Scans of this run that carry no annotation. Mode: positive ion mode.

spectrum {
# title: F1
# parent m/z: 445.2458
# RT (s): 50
(445.245,100)
(428.147,1)
(402.916,1)
(400.213,1)
(385.139,1)
(362.925,1)
(333.102,1)
(212.238,1)
(197.083,2)
(88.114,1)
(59.062,27)
}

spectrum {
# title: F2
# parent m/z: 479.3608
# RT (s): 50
(479.359,100)
(477.818,1)
(461.357,3)
(447.297,1)
(419.205,6)
(392.253,3)
(377.187,1)
(375.162,1)
(363.174,1)
(308.202,2)
(102.128,1)
(88.112,18)
}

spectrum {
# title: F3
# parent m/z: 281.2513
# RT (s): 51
(263.236,15)
(263.204,3)
(245.224,3)
(239.155,3)
(237.232,4)
(221.152,2)
(221.124,2)
(207.172,2)
(207.091,16)
(206.089,7)
(205.085,7)
(180.976,3)
(175.149,3)
(161.004,3)
(151.028,100)
(150.026,97)
(149.023,62)
(145.102,4)
(135.080,5)
(133.102,3)
(133.065,4)
(123.035,4)
(122.031,4)
(121.028,7)
(119.084,6)
(113.070,3)
(109.100,3)
(107.085,3)
(97.106,3)
(93.071,5)
(93.035,3)
(83.087,3)
(81.071,4)
(69.045,5)
(67.056,2)
(55.054,4)
}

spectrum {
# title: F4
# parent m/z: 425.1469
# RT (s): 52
(425.144,100)
(408.346,2)
(407.335,3)
(407.315,1)
(407.280,1)
(407.256,1)
(393.265,1)
(383.212,1)
(375.257,1)
(372.327,1)
(365.196,3)
(365.160,1)
(364.975,2)
(352.097,1)
(351.924,1)
(351.175,1)
(343.224,4)
(338.084,2)
(323.136,2)
(291.167,1)
(281.132,1)
(260.969,1)
(260.900,1)
(256.965,1)
(223.141,1)
(223.096,1)
(215.181,1)
(215.087,2)
(191.112,1)
(173.080,1)
(147.117,1)
(131.083,1)
(88.114,2)
}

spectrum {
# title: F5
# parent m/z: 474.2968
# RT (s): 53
(457.280,39)
(457.224,4)
(433.166,5)
(433.113,2)
(415.216,2)
(414.931,5)
(414.205,4)
(414.149,2)
(387.194,5)
(377.332,8)
(369.138,2)
(336.197,3)
(311.232,4)
(230.249,9)
(229.146,7)
(226.119,2)
(201.147,3)
(145.061,3)
(132.140,6)
(119.087,4)
(89.121,3)
(88.113,100)
(60.064,6)
(59.062,15)
}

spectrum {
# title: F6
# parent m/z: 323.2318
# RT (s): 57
(305.277,9)
(305.247,39)
(305.185,7)
(291.197,10)
(267.091,7)
(265.137,5)
(263.173,6)
(263.155,6)
(262.979,72)
(249.187,3)
(235.169,3)
(235.158,3)
(220.968,3)
(219.130,3)
(211.108,32)
(208.929,3)
(207.096,4)
(203.177,3)
(179.098,12)
(171.120,3)
(164.919,3)
(149.129,2)
(149.098,2)
(149.021,4)
(137.098,3)
(135.082,5)
(133.101,5)
(128.058,5)
(123.044,6)
(121.100,3)
(109.097,2)
(108.062,4)
(107.087,4)
(104.993,15)
(98.985,100)
(79.056,2)
}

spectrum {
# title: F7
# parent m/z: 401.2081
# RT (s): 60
(401.214,63)
(384.285,4)
(383.332,8)
(382.894,3)
(365.285,2)
(360.188,2)
(352.257,3)
(348.286,2)
(343.221,4)
(341.157,3)
(341.094,28)
(340.986,5)
(340.936,3)
(335.129,6)
(333.274,3)
(329.299,11)
(296.965,2)
(280.927,4)
(247.046,2)
(240.231,2)
(201.165,3)
(187.147,2)
(149.130,4)
(123.118,1)
(97.065,1)
(91.052,1)
(89.116,24)
(88.113,67)
(59.089,1)
(59.062,100)
}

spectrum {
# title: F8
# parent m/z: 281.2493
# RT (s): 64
(281.250,13)
(263.234,3)
(263.204,1)
(245.228,4)
(207.091,13)
(206.088,4)
(205.197,1)
(205.087,2)
(160.990,1)
(151.027,100)
(150.025,81)
(149.022,63)
(135.117,3)
(135.082,1)
(123.118,2)
(123.033,4)
(122.030,2)
(121.027,5)
(109.100,1)
(67.055,3)
(58.074,1)
(57.071,5)
(55.057,1)
}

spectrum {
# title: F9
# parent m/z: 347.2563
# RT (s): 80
(347.256,100)
(330.268,3)
(330.243,9)
(324.151,4)
(306.138,9)
(287.019,4)
(241.235,6)
(220.969,1)
(98.993,3)
}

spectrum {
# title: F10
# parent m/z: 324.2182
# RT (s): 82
(324.219,23)
(307.265,13)
(307.238,15)
(282.994,14)
(279.161,39)
(223.112,13)
(205.084,24)
(149.022,100)
(115.072,2)
(101.062,8)
(100.110,6)
(85.100,4)
}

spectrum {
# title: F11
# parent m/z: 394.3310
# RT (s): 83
(394.328,100)
(377.338,1)
(377.327,7)
(377.260,25)
(376.326,2)
(376.290,2)
(359.238,2)
(227.200,2)
(195.121,14)
(177.112,1)
(151.104,3)
(89.064,1)
(88.118,1)
(57.072,1)
(55.056,1)
}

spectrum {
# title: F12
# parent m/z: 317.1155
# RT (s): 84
(317.117,78)
(299.197,18)
(274.985,18)
(274.971,43)
(256.964,100)
(256.234,6)
(175.031,5)
(98.976,5)
(59.062,1)
}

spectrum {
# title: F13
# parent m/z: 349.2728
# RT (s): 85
(349.272,100)
(332.995,2)
(332.006,1)
(331.954,1)
(331.264,3)
(326.203,2)
(314.923,3)
(308.207,2)
(307.224,1)
(303.185,6)
(299.195,2)
(291.165,2)
(286.894,3)
(285.190,3)
(285.172,13)
(279.200,1)
(267.163,51)
(266.958,1)
(227.875,1)
(226.876,2)
(223.074,1)
(210.923,1)
(191.143,1)
(191.108,1)
(185.967,3)
(173.131,1)
(172.131,1)
(169.068,1)
(149.020,3)
(135.081,1)
(109.096,1)
(55.023,1)
}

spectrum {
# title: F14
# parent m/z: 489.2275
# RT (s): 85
(489.228,100)
(472.301,1)
(443.315,1)
(430.242,2)
(429.263,3)
(429.222,1)
(429.144,2)
(392.337,4)
(383.148,8)
(369.172,13)
(369.148,2)
(341.133,1)
(313.204,1)
(293.106,3)
(282.277,1)
(265.109,2)
(249.112,6)
(247.092,1)
(233.113,2)
(229.089,2)
(215.102,1)
(157.100,1)
(143.084,1)
(121.061,1)
(119.048,10)
(111.042,1)
(105.070,33)
(81.034,1)
}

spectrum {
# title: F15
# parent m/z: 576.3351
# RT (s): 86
(576.331,100)
(518.318,25)
(516.239,13)
(499.319,2)
(496.418,7)
(479.395,7)
(479.185,4)
(473.195,1)
(459.248,8)
(456.169,2)
(455.193,11)
(435.320,2)
(413.289,2)
(313.308,1)
(313.269,5)
(298.276,3)
(297.186,1)
(283.174,2)
(281.168,2)
(280.263,5)
(146.978,3)
(102.132,1)
(102.092,1)
(88.112,39)
(86.096,1)
}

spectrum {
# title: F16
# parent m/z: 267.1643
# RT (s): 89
(267.163,100)
(249.252,3)
(211.109,3)
(197.081,1)
(192.961,5)
(182.964,2)
(164.955,2)
(155.045,5)
(151.026,4)
(149.024,2)
(133.100,1)
(123.115,1)
(113.063,1)
(111.047,1)
(98.992,1)
(98.983,7)
(86.973,1)
(83.085,2)
(71.953,1)
(56.968,7)
}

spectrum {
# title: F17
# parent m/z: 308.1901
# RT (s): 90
(291.251,27)
(285.172,38)
(267.163,100)
(230.190,4)
(220.201,4)
(203.139,4)
(157.120,5)
(151.092,3)
(56.972,5)
(55.055,7)
}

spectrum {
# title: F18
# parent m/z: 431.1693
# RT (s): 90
(431.169,100)
(413.309,1)
(413.300,9)
(389.177,4)
(371.296,4)
(371.265,3)
(312.296,2)
(311.214,6)
(273.180,15)
(269.201,10)
(243.139,1)
(104.993,8)
}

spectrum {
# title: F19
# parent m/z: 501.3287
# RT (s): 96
(501.327,100)
(499.721,3)
(458.244,2)
(457.235,1)
(456.325,1)
(442.270,5)
(441.214,4)
(441.121,3)
(440.967,1)
(415.176,2)
(380.260,31)
(367.205,1)
(313.279,2)
(184.072,4)
(126.036,4)
(122.070,43)
(104.105,1)
(81.045,1)
(59.062,1)
}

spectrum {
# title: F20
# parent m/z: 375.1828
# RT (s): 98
(375.181,100)
(334.201,3)
(329.203,6)
(315.166,5)
(311.187,24)
(293.177,88)
(256.968,1)
(149.020,1)
(59.062,1)
}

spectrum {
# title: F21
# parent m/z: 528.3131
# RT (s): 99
(528.314,100)
(526.652,2)
(510.311,1)
(510.298,8)
(498.782,3)
(485.256,4)
(484.174,1)
(478.328,4)
(469.290,54)
(457.196,1)
(449.192,1)
(387.290,93)
(367.203,2)
(345.293,11)
(343.303,1)
(339.289,31)
(313.274,3)
(289.270,1)
(283.261,2)
(240.098,4)
(198.055,1)
(177.163,2)
(137.131,1)
(131.084,2)
(131.007,2)
(119.086,2)
(105.070,2)
(104.107,3)
(95.087,2)
(86.096,2)
(71.093,1)
}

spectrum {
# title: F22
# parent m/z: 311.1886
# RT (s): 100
(311.187,83)
(294.203,9)
(294.180,4)
(293.223,8)
(293.180,100)
(279.240,8)
(233.132,7)
(219.114,3)
(205.099,30)
(204.093,2)
(195.171,2)
(181.103,5)
(181.025,2)
(178.078,5)
(167.087,17)
(165.068,7)
(156.981,6)
(149.094,1)
(139.083,5)
(137.133,6)
(129.068,3)
(121.103,6)
(105.069,16)
(91.052,8)
}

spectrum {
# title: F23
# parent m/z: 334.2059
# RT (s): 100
(329.201,1)
(317.284,3)
(311.189,34)
(293.178,100)
(291.159,1)
(242.272,2)
(241.272,1)
(219.174,12)
(92.057,2)
(91.054,1)
}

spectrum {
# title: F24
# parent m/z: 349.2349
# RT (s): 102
(349.232,100)
(326.172,2)
(314.925,3)
(308.153,19)
(307.170,1)
(306.137,1)
(286.903,2)
(264.165,1)
(244.885,1)
(191.175,1)
(175.153,2)
(151.145,1)
(149.025,1)
}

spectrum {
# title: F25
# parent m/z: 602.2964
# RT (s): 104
(602.295,100)
(585.456,3)
(584.315,2)
(567.397,4)
(566.323,5)
(544.337,94)
(543.263,5)
(542.575,2)
(542.407,2)
(542.253,34)
(541.217,3)
(541.172,1)
(541.149,2)
(520.269,3)
(499.211,15)
(485.263,42)
(481.202,39)
(461.326,4)
(455.328,2)
(441.239,1)
(439.336,3)
(438.206,1)
(419.291,2)
(419.280,6)
(397.297,3)
(361.274,2)
(345.217,3)
(343.172,3)
(342.308,2)
(341.308,1)
(339.289,8)
(291.159,3)
(213.105,2)
(185.078,2)
(146.980,8)
}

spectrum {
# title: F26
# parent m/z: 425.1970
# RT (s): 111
(425.198,100)
(408.340,10)
(408.320,1)
(408.280,6)
(407.339,1)
(393.294,1)
(393.249,1)
(390.277,1)
(389.243,1)
(383.189,2)
(375.295,1)
(369.204,1)
(365.202,1)
(365.178,3)
(337.239,1)
(323.229,1)
(309.175,1)
(305.216,2)
(291.163,5)
(285.104,1)
(239.151,1)
(197.075,1)
(194.128,1)
(177.110,1)
(167.031,1)
(150.030,1)
(149.022,3)
(134.089,1)
(98.984,1)
(89.062,1)
}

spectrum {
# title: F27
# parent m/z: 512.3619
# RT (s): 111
(512.361,100)
(495.385,1)
(494.380,1)
(494.350,4)
(471.313,1)
(452.168,1)
(430.260,1)
(329.297,1)
(327.197,1)
(259.117,1)
(210.157,1)
(186.077,15)
(185.076,22)
(184.073,44)
(127.005,1)
(124.999,1)
(104.106,1)
(87.098,1)
(86.096,1)
}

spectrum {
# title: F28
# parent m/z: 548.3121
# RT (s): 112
(548.311,100)
(546.552,1)
(530.367,2)
(492.268,1)
(489.238,20)
(487.224,2)
(461.267,1)
(327.290,2)
(184.072,31)
(162.954,4)
(124.999,1)
(104.107,1)
(86.096,1)
}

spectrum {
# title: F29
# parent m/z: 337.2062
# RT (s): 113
(320.298,24)
(319.320,8)
(319.262,9)
(319.227,4)
(319.196,54)
(302.294,20)
(296.223,20)
(279.089,8)
(277.214,31)
(277.177,5)
(225.039,2)
(219.175,6)
(216.948,34)
(211.137,2)
(196.941,6)
(189.111,14)
(170.995,10)
(169.138,8)
(162.134,7)
(153.124,5)
(153.089,5)
(153.020,4)
(152.102,9)
(149.096,7)
(135.115,7)
(121.101,5)
(111.088,5)
(109.107,5)
(107.092,5)
(98.982,3)
(95.085,3)
(71.092,4)
(70.074,2)
(67.056,8)
(59.073,15)
(59.062,100)
}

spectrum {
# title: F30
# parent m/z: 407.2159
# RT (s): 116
(407.214,45)
(389.350,1)
(389.306,5)
(389.262,2)
(375.290,1)
(361.275,1)
(347.214,2)
(325.211,100)
(279.156,14)
(214.950,1)
(167.031,11)
(149.022,38)
(135.118,2)
(133.066,1)
}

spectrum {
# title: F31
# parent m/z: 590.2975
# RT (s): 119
(590.298,87)
(588.425,2)
(532.338,100)
(530.628,1)
(473.263,43)
(451.229,2)
(449.329,3)
(429.244,1)
(327.286,2)
(146.981,2)
(104.107,2)
}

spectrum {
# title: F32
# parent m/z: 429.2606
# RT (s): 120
(429.261,100)
(411.362,2)
(387.218,1)
(369.209,32)
(368.030,1)
(328.266,1)
(317.136,3)
(310.296,1)
(309.234,1)
(309.208,1)
(301.138,8)
(189.022,1)
(189.012,1)
}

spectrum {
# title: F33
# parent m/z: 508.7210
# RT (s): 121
(492.350,42)
(451.222,60)
(449.223,100)
(102.125,19)
}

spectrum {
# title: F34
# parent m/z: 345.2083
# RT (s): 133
(345.211,100)
(328.082,14)
(327.287,3)
(327.212,1)
(327.086,2)
(303.246,2)
(285.263,1)
(285.238,11)
(285.171,5)
(285.101,3)
(283.279,1)
(263.231,1)
(262.986,4)
(252.050,1)
(251.098,1)
(247.100,3)
(181.056,1)
(173.042,2)
(153.062,1)
(139.000,3)
(110.973,3)
(106.083,1)
(97.971,1)
(72.961,1)
}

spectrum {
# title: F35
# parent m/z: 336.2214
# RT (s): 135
(336.223,3)
(331.216,7)
(327.222,2)
(319.282,3)
(313.205,36)
(295.193,100)
(294.251,2)
(56.966,1)
}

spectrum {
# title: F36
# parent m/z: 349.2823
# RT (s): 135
(349.280,100)
(332.952,1)
(314.922,11)
(296.915,1)
(289.203,4)
(244.885,3)
(226.869,3)
(177.078,2)
(149.023,1)
(123.116,5)
}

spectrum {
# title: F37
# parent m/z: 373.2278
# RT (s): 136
(356.292,6)
(355.215,11)
(338.279,48)
(331.212,22)
(313.210,32)
(309.296,16)
(295.196,100)
(284.265,10)
(264.239,76)
(246.227,36)
(245.227,5)
(59.062,11)
}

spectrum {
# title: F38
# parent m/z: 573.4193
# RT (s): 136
(573.417,100)
(571.572,2)
(513.270,5)
(513.235,3)
(471.194,10)
(453.184,21)
(313.204,2)
(295.187,2)
(279.049,1)
(261.040,1)
(256.962,3)
}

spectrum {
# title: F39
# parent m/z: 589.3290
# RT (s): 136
(589.327,100)
(554.373,43)
(473.323,4)
(442.327,19)
(441.315,4)
(426.329,29)
(425.328,4)
(314.270,11)
(311.253,4)
(59.065,11)
}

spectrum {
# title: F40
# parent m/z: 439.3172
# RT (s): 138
(439.318,100)
(422.359,4)
(421.357,6)
(421.310,1)
(393.306,1)
(389.346,1)
(389.306,1)
(381.250,1)
(379.292,2)
(379.243,3)
(379.227,1)
(379.197,2)
(376.319,11)
(333.216,1)
(321.210,1)
(319.261,2)
(319.194,6)
(315.223,2)
(300.280,1)
(297.195,3)
(295.195,1)
(251.158,1)
(250.182,1)
(240.151,2)
(239.149,2)
(221.116,1)
(133.084,1)
(88.112,1)
}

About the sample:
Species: Homo sapiens
Genotype: empty vector
Time: 24 h
Treatment: oleic acid
Dose: 200 uM
Strain: Huh7 Lok cell line
Material: cells
Method: QTOF positive mode
Medium: delipidated serum DMEM
Title: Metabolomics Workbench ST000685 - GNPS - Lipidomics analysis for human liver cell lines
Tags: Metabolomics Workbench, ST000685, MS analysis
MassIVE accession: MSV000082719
